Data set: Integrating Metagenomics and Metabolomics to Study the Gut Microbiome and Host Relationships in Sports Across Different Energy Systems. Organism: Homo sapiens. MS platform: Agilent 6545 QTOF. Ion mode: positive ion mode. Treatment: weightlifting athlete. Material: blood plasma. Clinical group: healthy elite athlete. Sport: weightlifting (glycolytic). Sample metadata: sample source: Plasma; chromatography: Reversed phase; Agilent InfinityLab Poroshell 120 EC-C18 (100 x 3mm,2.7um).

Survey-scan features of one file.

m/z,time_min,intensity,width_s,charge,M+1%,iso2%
772.588,12.64,1.0e4,5,1,52,28
744.590,12.64,1.0e4,6,1,36,-
785.648,12.64,9.8e3,7,-,-,-
705.591,12.64,9.1e3,4,1,39,-
674.506,12.67,2.3e4,5,1,39,10
630.479,12.71,2.6e4,6,1,37,8
586.453,12.72,2.5e4,6,1,38,8
542.427,12.76,2.8e4,6,1,29,6
118.086,12.77,1.1e4,69,-,-,-
498.401,12.79,2.2e4,5,1,30,7
339.196,12.81,2.0e4,5,1,22,-
430.390,12.82,4.4e4,5,1,28,5
454.374,12.82,1.8e4,6,1,33,8
482.325,12.84,1.1e4,4,1,31,-
393.322,12.84,1.0e4,5,1,24,-
341.306,12.84,9.5e3,4,1,19,-
349.296,12.86,1.0e4,6,1,26,-
428.374,12.87,7.1e4,5,1,27,-
854.585,12.87,1.0e4,8,1,47,16
360.363,12.92,2.8e4,6,1,31,5
810.559,12.92,2.2e4,8,1,44,16
524.373,12.94,9.8e5,5,1,30,5
184.074,12.94,1.1e5,5,1,7,-
546.354,12.94,7.7e4,5,1,31,7
766.533,12.94,2.9e4,8,1,43,14
562.328,12.94,1.9e4,5,1,27,-
1047.736,12.94,1.6e4,4,1,54,-
722.506,12.99,3.6e4,7,1,45,11
678.480,13.02,4.2e4,8,1,41,10
634.454,13.05,4.0e4,8,1,44,8
607.182,13.10,4.3e4,4,1,37,6
590.427,13.10,3.9e4,8,1,33,8
338.343,13.12,1.1e4,17,-,-,-
482.325,13.14,1.1e5,4,1,26,5
341.306,13.14,1.4e4,4,1,26,-
360.290,13.15,9.1e3,4,-,-,-
502.375,13.17,2.0e4,7,1,28,5
804.553,13.19,1.9e4,35,-,-,-
458.348,13.19,1.0e4,7,1,36,-
546.400,13.20,3.2e4,14,1,33,-
546.355,13.22,1.8e5,8,1,29,6
184.074,13.22,6.1e4,6,1,6,-
562.328,13.22,4.2e4,7,1,32,13
526.424,13.22,2.9e4,7,-,-,-
1074.194,13.22,1.2e4,4,2,109,-
524.382,13.24,1.5e6,4,-,-,-
525.378,13.24,1.3e6,6,1,22,3
1047.739,13.24,8.8e5,5,1,59,18
524.492,13.24,2.5e5,4,-,-,-
1069.719,13.24,7.8e4,5,1,59,24
104.107,13.24,5.7e4,6,1,7,-
1058.720,13.24,2.1e4,4,2,114,-
506.362,13.24,2.0e4,6,1,34,8
552.331,13.24,1.6e4,5,2,67,-
814.014,13.24,1.3e4,5,2,95,-
257.191,13.30,1.9e4,5,1,22,-
550.387,13.52,4.9e4,5,1,31,6
185.117,13.52,4.3e4,5,1,10,-
139.112,13.52,3.0e4,5,1,14,-
121.101,13.52,1.5e4,5,1,10,-
309.204,13.52,1.2e4,10,-,-,-
466.330,13.60,2.7e4,5,1,23,-
111.117,13.61,2.5e4,6,1,9,-
69.070,13.61,1.4e4,5,-,-,-
552.403,13.63,9.1e3,6,1,33,-
510.393,13.68,4.2e4,6,1,33,-
508.377,13.70,3.7e4,5,1,30,-
521.421,13.71,2.2e4,4,1,38,-
336.327,13.75,1.4e4,7,1,33,-
75.946,13.75,1.1e4,150,-,-,-
485.291,13.90,1.1e4,6,1,40,-
781.556,13.98,1.0e4,48,-,-,-
805.556,13.99,1.4e4,47,-,-,-
538.388,14.04,1.8e4,6,1,25,-
485.292,14.06,1.2e6,5,1,38,7
507.273,14.06,3.1e5,5,1,31,6
133.101,14.06,3.1e5,5,1,12,-
502.317,14.06,2.5e5,5,1,30,6
523.247,14.06,2.0e5,5,1,32,11
189.112,14.06,1.7e5,5,1,12,2
337.202,14.06,1.4e5,5,1,22,3
149.096,14.06,1.4e5,5,1,11,-
986.600,14.06,1.3e5,4,1,69,24
171.102,14.06,1.2e5,5,1,10,-
991.556,14.06,9.5e4,4,1,62,23
530.348,14.06,4.4e4,5,1,32,8
127.075,14.06,4.4e4,5,-,-,-
153.091,14.06,3.5e4,5,1,11,-
104.062,14.06,3.3e4,5,-,-,-
1007.529,14.06,3.3e4,4,1,58,-
351.181,14.06,2.6e4,5,1,26,-
111.080,14.06,2.6e4,5,-,-,-
105.070,14.06,1.9e4,5,-,-,-
516.332,14.06,1.9e4,5,1,40,-
319.191,14.06,1.8e4,5,-,-,-
85.065,14.06,1.8e4,5,-,-,-
147.080,14.06,1.5e4,5,-,-,-
467.280,14.06,1.5e4,5,1,27,-
340.395,14.06,1.1e4,7,1,30,-
586.374,14.06,1.1e4,4,-,-,-
125.096,14.06,9.7e3,5,-,-,-
103.054,14.06,9.4e3,5,-,-,-
487.339,14.06,9.2e3,6,1,18,-
118.086,14.08,1.5e4,17,-,-,-
223.064,14.11,1.3e4,4,-,-,-
507.366,14.13,1.0e4,4,1,40,-
281.248,14.14,9.6e3,5,1,20,-
481.351,14.16,1.4e4,4,1,30,-
389.342,14.19,1.2e4,4,1,30,-
407.352,14.19,1.2e4,5,-,-,-
223.064,14.21,1.5e4,4,-,-,-
281.052,14.21,1.1e4,4,1,25,-
352.322,14.23,1.6e4,7,1,27,-
501.395,14.23,9.3e3,4,1,38,18
507.366,14.29,1.3e4,5,-,-,-
427.304,14.31,1.5e4,5,1,20,-
98.961,14.36,1.6e4,145,-,-,-
149.023,14.46,3.6e4,6,1,9,-
398.233,14.46,3.3e4,5,1,27,-
509.382,14.51,3.0e4,5,1,33,-
256.264,14.52,1.1e4,5,-,-,-
572.454,14.64,1.0e4,5,1,54,-
311.165,14.67,2.3e4,5,1,17,-
675.545,14.72,9.8e4,34,1,39,10
732.556,14.74,1.3e5,80,1,43,-
782.629,14.74,4.3e4,50,-,-,-
697.527,14.74,1.5e4,18,1,50,12
540.411,14.80,9.4e3,5,1,29,-
313.274,14.82,2.1e4,5,1,18,-
509.382,14.85,1.7e4,5,1,28,-
368.426,14.87,8.8e4,7,1,28,4
496.386,14.87,1.1e4,5,1,28,-
282.280,14.89,1.4e4,5,1,18,-
552.404,14.90,2.6e4,6,1,38,7
269.227,14.90,1.4e4,4,-,-,-
787.663,14.95,1.1e4,13,-,-,-
452.359,14.97,1.0e4,5,1,28,-
313.275,15.08,7.1e4,4,1,25,-
239.237,15.08,3.6e4,4,1,16,-
353.267,15.08,2.3e4,4,1,23,-
257.248,15.08,1.8e4,4,-,-,-
109.101,15.08,1.4e4,5,-,-,-
95.086,15.08,1.2e4,5,-,-,-
691.532,15.08,1.2e4,5,1,50,-
331.285,15.08,1.1e4,5,-,-,-
57.070,15.08,9.5e3,6,-,-,-
376.319,15.10,1.5e4,5,-,-,-
754.539,15.13,4.1e4,9,1,44,-
337.168,15.13,2.0e4,5,1,17,39
732.608,15.13,1.8e4,56,-,-,-
535.398,15.13,1.3e4,7,1,38,-
778.538,15.13,1.2e4,6,1,45,-
281.248,15.13,1.1e4,5,-,-,-
782.572,15.15,4.5e5,86,1,47,-
808.586,15.15,2.7e5,83,1,46,-
804.553,15.15,9.0e4,6,1,47,-
834.602,15.15,7.2e4,103,1,52,26
830.568,15.15,5.5e4,7,1,47,-
756.555,15.15,5.2e4,92,1,47,-
734.564,15.15,1.7e4,100,-,-,-
856.584,15.15,1.3e4,8,1,54,-
790.574,15.15,1.2e4,10,-,-,-
816.590,15.15,1.1e4,7,1,44,-
797.622,15.17,1.0e4,73,1,44,-
757.621,15.18,9.0e3,123,-,-,-
336.327,15.20,1.3e4,10,1,30,-
281.248,15.31,9.9e3,5,-,-,-
535.398,15.31,9.8e3,5,1,32,-
731.606,15.35,1.7e4,131,-,-,-
787.664,15.35,1.4e4,24,-,-,-
703.577,15.38,6.5e5,50,1,42,10
512.469,15.38,1.7e4,4,1,37,-
538.485,15.40,1.1e4,4,1,46,-
184.074,15.45,5.2e4,96,-,-,-
724.544,15.45,1.0e4,30,-,-,-
706.586,15.48,1.3e4,49,-,-,-
701.562,15.50,2.8e5,26,1,44,-
723.543,15.51,1.9e4,27,-,-,-
371.102,15.51,1.7e4,4,1,37,-
371.102,15.61,1.4e4,5,-,-,-
807.575,15.63,1.9e5,104,-,-,-
521.421,15.64,1.4e4,12,1,37,-
469.390,15.81,6.9e4,5,1,29,6
415.358,15.81,9.5e3,5,1,34,-
433.368,15.83,1.8e4,5,1,29,-
491.371,15.83,1.2e4,5,1,34,-
384.348,15.88,1.2e4,9,-,-,-
339.382,15.88,9.1e3,12,-,-,-
521.421,15.89,7.2e4,8,1,36,9
796.608,15.89,2.3e4,8,-,-,-
503.410,15.89,1.7e4,7,1,30,15
780.554,15.91,7.2e5,5,1,44,-
806.572,15.91,3.8e5,103,-,-,-
828.553,15.91,6.8e4,5,1,48,-
725.558,15.91,6.7e4,7,1,42,-
804.554,15.91,4.0e4,6,1,57,-
561.414,15.91,2.3e4,7,1,32,-
797.623,15.91,1.1e4,135,-,-,-
313.168,15.91,1.0e4,5,-,-,-
828.607,15.91,9.1e3,9,1,56,-
801.554,15.93,4.1e4,7,1,50,18
219.175,15.93,1.4e4,8,1,25,-
338.343,15.94,5.1e5,9,1,24,3
406.330,15.94,5.5e4,8,1,22,-
321.316,15.94,1.4e4,9,1,20,-
813.621,15.97,2.8e4,206,-,-,-
563.429,15.99,4.0e4,5,1,34,4
281.248,15.99,3.2e4,5,1,22,-
696.652,16.01,1.0e4,25,1,55,19
758.673,16.09,1.9e5,63,-,-,-
744.556,16.09,4.1e4,63,-,-,-
469.390,16.09,2.0e4,4,1,34,-
577.484,16.09,2.0e4,5,1,42,14
746.604,16.09,1.2e4,187,-,-,-
758.577,16.11,1.5e6,164,-,-,-
796.617,16.11,2.4e4,91,-,-,-
780.555,16.12,1.0e6,4,1,48,-
810.602,16.12,1.7e5,120,1,47,-
796.528,16.12,8.7e4,7,1,49,21
725.559,16.12,7.1e4,6,1,45,16
832.586,16.12,6.7e4,33,1,51,-
828.553,16.12,6.4e4,6,1,52,-
804.554,16.12,4.8e4,5,1,45,-
830.568,16.12,3.2e4,6,1,50,-
796.585,16.12,2.8e4,30,1,42,-
792.590,16.12,2.2e4,92,1,49,-
723.542,16.12,1.7e4,5,-,-,-
766.536,16.12,1.5e4,9,1,52,-
754.538,16.12,1.5e4,6,1,44,-
809.649,16.12,1.3e4,67,-,-,-
856.584,16.12,1.3e4,6,-,-,-
523.437,16.12,1.3e4,5,1,37,-
339.184,16.12,1.2e4,5,-,-,-
822.542,16.12,1.1e4,20,1,58,-
816.590,16.12,1.0e4,6,1,58,-
752.522,16.12,9.8e3,5,1,46,-
796.607,16.14,2.4e4,14,-,-,-
772.620,16.14,1.4e4,60,-,-,-
759.577,16.16,1.2e6,117,1,42,-
772.588,16.16,4.3e4,86,-,-,-
745.559,16.16,1.8e4,63,-,-,-
787.663,16.22,2.1e4,5,-,-,-
759.654,16.24,1.0e5,7,-,-,-
281.248,16.24,4.7e4,4,1,19,-
563.429,16.24,3.4e4,5,1,37,-
299.259,16.24,1.0e4,4,-,-,-
558.473,16.24,9.2e3,3,1,41,-
310.311,16.26,2.6e4,4,1,19,-
773.591,16.26,2.0e4,109,1,46,-
623.453,16.26,1.1e4,6,2,83,-
317.269,16.26,1.1e4,5,-,-,-
518.370,16.27,1.8e4,4,-,-,-
381.301,16.27,1.0e4,4,-,-,-
812.670,16.29,1.7e4,171,-,-,-
601.441,16.30,1.9e4,5,2,64,-
523.437,16.30,1.1e4,5,1,39,-
593.478,16.32,9.1e3,9,-,-,-
579.427,16.34,2.2e4,6,2,67,-
813.682,16.34,1.3e4,176,1,53,-
796.586,16.35,1.8e4,6,-,-,-
557.414,16.39,1.8e4,5,2,66,-
730.540,16.40,5.5e4,43,1,44,-
494.567,16.42,1.3e4,6,1,33,-
577.484,16.42,1.0e4,15,-,-,-
811.668,16.44,2.5e4,144,-,-,-
535.401,16.44,1.4e4,5,2,53,-
759.652,16.50,1.0e5,6,-,-,-
640.590,16.50,4.4e4,5,1,42,10
336.327,16.50,1.3e4,5,1,31,-
647.514,16.50,1.3e4,13,1,39,-
523.437,16.50,1.2e4,8,-,-,-
419.317,16.52,1.0e4,25,-,-,-
495.405,16.52,9.1e3,4,-,-,-
577.484,16.54,1.4e4,5,-,-,-
406.330,16.54,1.3e4,6,-,-,-
341.306,16.54,1.2e4,4,-,-,-
666.606,16.55,1.3e4,7,1,48,20
340.358,16.55,1.0e4,7,1,30,-
610.579,16.57,9.5e3,5,1,42,-
563.430,16.59,2.1e4,5,1,38,-
820.620,16.59,1.0e4,146,-,-,-
531.409,16.60,2.0e4,13,1,40,12
484.343,16.60,1.1e4,4,1,42,-
760.645,16.62,5.9e4,93,-,-,-
416.353,16.62,1.5e4,5,1,35,-
628.196,16.63,1.5e4,5,1,63,50
371.102,16.63,9.3e3,5,1,40,-
761.588,16.65,1.5e5,163,-,-,-
729.593,16.67,6.0e4,37,1,55,-
832.634,16.67,1.3e4,5,1,45,-
366.374,16.67,1.2e4,7,1,27,-
746.570,16.70,1.8e4,108,1,41,-
759.641,16.72,9.1e4,76,-,-,-
700.559,16.80,1.1e4,6,-,-,-
568.430,16.82,5.4e4,4,1,40,11
656.532,16.85,1.5e4,5,1,37,-
762.592,16.88,3.7e4,161,-,-,-
612.507,16.90,1.7e4,5,1,40,-
407.389,16.90,1.4e4,5,1,27,-
814.626,16.90,1.3e4,155,1,31,-
708.512,16.92,1.1e4,19,-,-,-
593.478,16.92,1.0e4,14,-,-,-
281.248,16.92,9.4e3,7,-,-,-
568.479,16.93,1.8e4,6,1,46,-
591.460,16.93,1.6e4,6,1,36,-
858.497,16.95,9.6e3,86,-,-,-
524.453,16.96,1.9e4,4,1,33,-
366.374,16.96,1.3e4,8,1,26,-
480.427,16.98,1.7e4,5,1,25,-
522.599,17.00,2.2e4,7,1,41,-
419.375,17.00,1.2e4,5,-,-,-
615.460,17.00,1.1e4,9,1,39,-
682.547,17.01,9.7e3,5,1,47,-
663.456,17.05,2.8e5,21,1,44,11
680.482,17.05,3.3e4,24,1,45,13
673.530,17.05,1.7e4,24,1,50,-
270.316,17.05,1.2e4,164,-,-,-
685.437,17.05,9.8e3,21,-,-,-
520.437,17.06,7.2e4,15,1,35,8
566.413,17.06,3.9e4,4,1,46,-
298.348,17.06,2.5e4,179,-,-,-
764.542,17.06,2.0e4,30,1,53,-
638.521,17.06,1.2e4,5,1,42,-
634.454,17.06,1.0e4,90,-,-,-
595.495,17.08,5.2e4,7,1,43,-
577.484,17.08,5.2e4,9,1,40,-
559.473,17.08,1.3e4,19,1,38,-
304.301,17.10,1.9e4,170,1,30,-
594.495,17.10,1.4e4,5,-,-,-
584.264,17.11,5.1e5,6,-,-,-
585.270,17.11,4.1e5,6,1,29,6
299.140,17.11,3.5e5,5,1,19,3
581.240,17.11,6.6e4,6,1,51,-
668.621,17.11,6.4e4,8,1,46,11
283.108,17.11,6.1e4,4,1,22,-
583.254,17.11,3.2e4,6,-,-,-
286.132,17.11,2.8e4,6,1,19,-
1042.688,17.11,2.7e4,4,1,57,34
607.253,17.11,2.0e4,6,1,35,-
603.222,17.11,1.5e4,6,1,41,-
550.468,17.11,1.4e4,5,1,53,-
241.097,17.11,1.0e4,4,-,-,-
1070.717,17.11,9.8e3,4,1,56,-
610.185,17.13,4.4e4,20,1,62,41
686.185,17.13,1.3e4,12,1,65,57
355.070,17.13,9.7e3,24,1,39,23
506.441,17.15,1.3e4,5,1,40,-
279.232,17.16,1.6e4,22,-,-,-
332.332,17.16,1.4e4,169,-,-,-
505.426,17.16,1.2e4,5,-,-,-
523.438,17.16,1.1e4,5,-,-,-
371.102,17.16,1.0e4,7,1,31,-
768.591,17.18,9.2e4,87,-,-,-
756.556,17.18,7.7e4,46,1,46,-
766.576,17.18,6.8e4,86,1,52,-
760.644,17.18,4.9e4,23,-,-,-
802.538,17.18,1.8e4,6,1,59,-
790.574,17.18,1.7e4,7,1,51,-
778.538,17.18,1.5e4,7,1,45,-
828.554,17.18,1.4e4,7,1,58,-
830.568,17.18,1.2e4,7,1,53,-
694.636,17.18,1.1e4,9,1,52,-
818.606,17.18,9.8e3,66,1,56,-
519.404,17.20,4.9e4,9,-,-,-
787.664,17.20,3.3e4,13,-,-,-
638.610,17.20,1.7e4,8,1,45,-
575.468,17.20,1.4e4,11,-,-,-
769.595,17.23,4.1e4,88,-,-,-
617.477,17.25,8.3e4,14,1,38,-
881.481,17.31,1.5e4,37,-,-,-
689.561,17.33,3.0e4,52,1,47,14
776.233,17.33,1.5e4,5,1,60,51
593.477,17.33,1.1e4,20,-,-,-
149.024,17.34,3.1e5,5,1,9,-
121.028,17.34,2.8e4,5,-,-,-
391.285,17.34,2.5e4,5,1,21,-
413.267,17.34,2.2e4,5,1,29,-
167.034,17.34,1.3e4,5,-,-,-
568.429,17.36,1.4e4,4,1,42,-
435.348,17.38,9.0e3,5,-,-,-
619.491,17.39,4.2e4,6,1,33,8
473.319,17.39,1.6e4,5,-,-,-
591.460,17.39,1.4e4,7,-,-,-
281.248,17.39,1.2e4,10,1,25,-
121.051,17.41,2.2e4,235,-,-,-
908.508,17.41,1.2e4,36,1,70,29
547.521,17.43,1.8e4,8,1,37,-
882.490,17.43,9.3e3,40,1,47,-
880.479,17.44,2.4e4,37,-,-,-
579.499,17.48,9.8e3,7,1,40,-
371.101,17.51,1.0e4,6,1,36,-
338.344,17.53,1.4e6,5,1,37,5
675.678,17.53,1.6e5,5,1,53,11
321.316,17.53,6.4e4,5,1,23,-
776.233,17.53,4.8e4,6,1,72,59
303.305,17.53,1.5e4,5,-,-,-
254.248,17.53,1.3e4,5,-,-,-
226.217,17.53,1.2e4,5,-,-,-
282.280,17.53,1.2e4,5,-,-,-
184.170,17.53,1.1e4,5,-,-,-
